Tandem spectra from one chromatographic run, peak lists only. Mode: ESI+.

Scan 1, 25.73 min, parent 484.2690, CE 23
97.9736 [55]
114.0666 [46]
143.0876 [41]
167.1855 [46]
271.2348 [38]
336.8386 [41]
338.7361 [56]
378.7410 [45]
484.2753 [100]

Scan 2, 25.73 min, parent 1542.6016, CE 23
408.2148 [93]
634.5165 [82]
799.0511 [85]
1511.6238 [100]

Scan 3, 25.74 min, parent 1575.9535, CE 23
203.2442 [73]
283.3251 [74]
340.1456 [100]
412.3418 [87]
527.5897 [70]
666.6222 [66]
700.4030 [71]
774.5333 [82]
783.2219 [74]

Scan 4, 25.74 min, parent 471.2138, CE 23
52.9258 [24]
112.8745 [21]
142.9982 [20]
290.8495 [23]
326.2425 [23]
355.8316 [23]
408.7767 [21]
471.2130 [100]

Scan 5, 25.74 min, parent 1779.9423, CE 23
203.0699 [89]
249.1485 [98]
300.1654 [87]
493.5658 [94]
548.2641 [93]
853.7552 [97]
1679.6735 [100]

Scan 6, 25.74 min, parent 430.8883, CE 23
85.0805 [23]
96.8753 [22]
114.9128 [27]
208.0278 [24]
271.9658 [23]
361.0262 [100]

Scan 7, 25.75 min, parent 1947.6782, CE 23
174.6639 [84]
206.1099 [73]
211.9194 [76]
222.7986 [73]
277.8852 [80]
413.8248 [93]
424.5125 [81]
428.4597 [77]
466.8999 [74]
509.1082 [79]
624.7986 [83]
748.2329 [100]
767.7218 [86]
1469.7886 [88]
1514.6541 [81]

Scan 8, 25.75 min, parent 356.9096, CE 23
73.0469 [59]
91.0575 [100]
100.1041 [38]
223.0069 [36]
287.0069 [62]

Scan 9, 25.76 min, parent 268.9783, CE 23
61.0177 [100]
68.9030 [85]
168.8557 [82]
203.0703 [100]
229.7791 [97]
251.0660 [92]

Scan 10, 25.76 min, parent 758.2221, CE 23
80.9481 [6]
94.8987 [5]
149.0450 [10]
167.0556 [8]
202.0658 [8]
221.0852 [16]
225.0432 [9]
239.0955 [20]
281.0519 [29]
284.1995 [5]
295.1035 [7]
299.0617 [100]
301.9240 [6]
341.0198 [7]
341.2611 [5]
355.0705 [45]
359.0281 [41]
369.1218 [5]
415.0368 [38]
429.0887 [63]
503.1070 [58]
758.2232 [11]

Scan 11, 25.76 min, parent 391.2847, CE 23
88.8707 [94]
116.9548 [88]
327.0120 [100]
352.1975 [88]

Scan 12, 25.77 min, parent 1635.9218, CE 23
167.7261 [77]
170.6118 [73]
219.1235 [79]
245.2968 [82]
461.7355 [83]
567.3886 [75]
661.3854 [89]
679.5695 [87]
796.3588 [78]
879.1381 [89]
1031.2861 [100]

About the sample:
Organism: Homo sapiens
Acquired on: Thermo Orbitrap Exploris 240
Sample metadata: material: cultured fibroblast cells; treatment: mock infection; strain: HFF-hTERT fibroblasts; time: 24 hours post infection; chromatography: Reversed phase; Phenomenex Kinetex C18 (100 x 2.1mm,2.6um)
Dataset: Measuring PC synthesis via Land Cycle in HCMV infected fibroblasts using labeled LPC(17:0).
